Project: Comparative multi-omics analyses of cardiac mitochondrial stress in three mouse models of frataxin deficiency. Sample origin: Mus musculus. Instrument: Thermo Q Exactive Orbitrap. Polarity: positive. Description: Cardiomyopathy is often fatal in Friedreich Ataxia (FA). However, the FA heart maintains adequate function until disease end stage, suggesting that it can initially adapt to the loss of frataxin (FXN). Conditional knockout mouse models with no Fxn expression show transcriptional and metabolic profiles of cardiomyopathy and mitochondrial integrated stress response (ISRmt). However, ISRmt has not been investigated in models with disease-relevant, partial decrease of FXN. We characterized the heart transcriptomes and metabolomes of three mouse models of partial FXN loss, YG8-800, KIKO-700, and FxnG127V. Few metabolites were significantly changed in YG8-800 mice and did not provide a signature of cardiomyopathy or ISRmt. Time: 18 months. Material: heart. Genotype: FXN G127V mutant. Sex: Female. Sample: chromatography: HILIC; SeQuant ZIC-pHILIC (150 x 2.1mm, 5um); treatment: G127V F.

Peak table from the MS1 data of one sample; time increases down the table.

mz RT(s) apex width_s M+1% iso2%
160.112 146 4.4e4 10 - -
298.223 146 3.3e4 6 - -
187.144 148 1.3e5 10 - -
412.254 148 1.2e5 10 - -
199.144 148 8.3e4 10 - -
358.295 148 5.7e4 21 - -
200.128 148 4.4e4 17 - -
115.050 148 3.7e4 175 - -
454.293 148 3.6e4 21 - -
321.131 149 1.3e5 9 - -
199.108 149 1.2e5 10 - -
438.321 149 8.6e4 23 - -
246.243 149 7.6e4 18 - -
225.196 149 7.4e4 29 - -
462.291 149 7.4e4 13 - -
356.279 149 7.2e4 15 - -
348.326 149 5.4e4 23 - -
389.178 149 5.0e4 10 - -
232.154 149 4.9e4 20 - -
211.181 149 3.8e4 10 - -
140.071 149 3.4e4 14 - -
209.138 150 1.1e5 9 - -
423.220 150 3.9e4 5 - -
152.107 151 6.6e4 33 - -
254.196 151 3.5e4 6 - -
206.118 151 3.2e4 13 - -
416.337 153 4.6e5 22 28 -
186.113 153 1.4e5 10 - -
418.265 153 1.2e5 12 - -
368.228 153 6.8e4 12 - -
366.264 153 5.9e4 18 - -
343.295 153 5.9e4 12 - -
148.076 153 5.4e4 12 - -
277.105 154 9.5e4 10 - -
456.332 154 8.0e4 27 - -
323.170 154 7.7e4 12 - -
260.095 154 6.5e4 12 - -
190.144 154 3.6e4 13 - -
164.107 155 2.2e5 14 - -
173.129 155 1.9e5 9 - -
155.082 155 1.2e5 10 - -
146.097 155 8.3e4 9 - -
340.197 155 4.5e4 14 - -
153.077 155 3.6e4 174 - -
297.202 155 3.6e4 8 - -
412.306 157 4.5e5 19 - -
174.149 157 2.0e5 12 - -
129.102 157 1.9e5 25 - -
160.097 157 1.4e5 12 - -
294.191 157 1.1e5 10 - -
320.295 157 8.9e4 27 - -
379.194 157 6.5e4 10 - -
89.073 157 4.0e4 10 - -
238.165 157 3.9e4 10 - -
374.238 158 1.5e5 10 20 -
330.264 158 6.8e4 17 - -
153.139 158 5.8e4 15 - -
357.212 158 4.2e4 9 - -
234.206 159 1.0e5 13 - -
180.102 159 6.0e4 18 - -
219.084 159 3.9e4 5 - -
192.945 159 3.6e4 26 - -
306.279 159 3.5e4 19 - -
413.309 160 1.2e5 17 - -
340.248 160 9.1e4 15 - -
543.146 160 4.8e4 17 - -
244.227 162 4.4e4 25 - -
230.085 162 3.7e4 6 - -
279.144 162 3.6e4 6 - -
202.144 162 3.2e4 27 - -
330.212 163 1.2e5 10 - -
313.186 163 9.2e4 10 - -
133.086 163 5.0e4 10 - -
358.243 163 4.5e4 10 - -
328.248 163 4.1e4 19 - -
124.076 164 3.0e5 12 9 -
232.986 164 1.4e5 9 - -
274.012 164 1.1e5 8 - -
335.168 164 1.1e5 10 - -
233.079 164 7.9e4 9 - -
220.118 164 7.2e4 14 - -
174.113 164 5.0e4 13 - -
253.175 164 3.6e4 6 - -
317.963 164 3.3e4 6 - -
204.106 166 7.6e4 10 - -
139.087 166 6.0e4 190 - -
284.972 166 5.1e4 16 - -
204.123 166 5.0e4 72 - -
458.348 166 4.1e4 22 - -
156.102 166 4.1e4 67 - -
500.306 166 3.7e4 12 - -
360.223 166 3.4e4 8 - -
324.202 166 3.2e4 9 - -
104.107 167 2.9e5 31 - -
146.118 167 2.1e5 9 - -
186.995 167 2.1e5 9 - -
268.998 167 2.0e5 8 - -
125.107 167 1.4e5 31 - -
292.263 167 1.3e5 23 19 -
136.048 167 1.2e5 9 - -
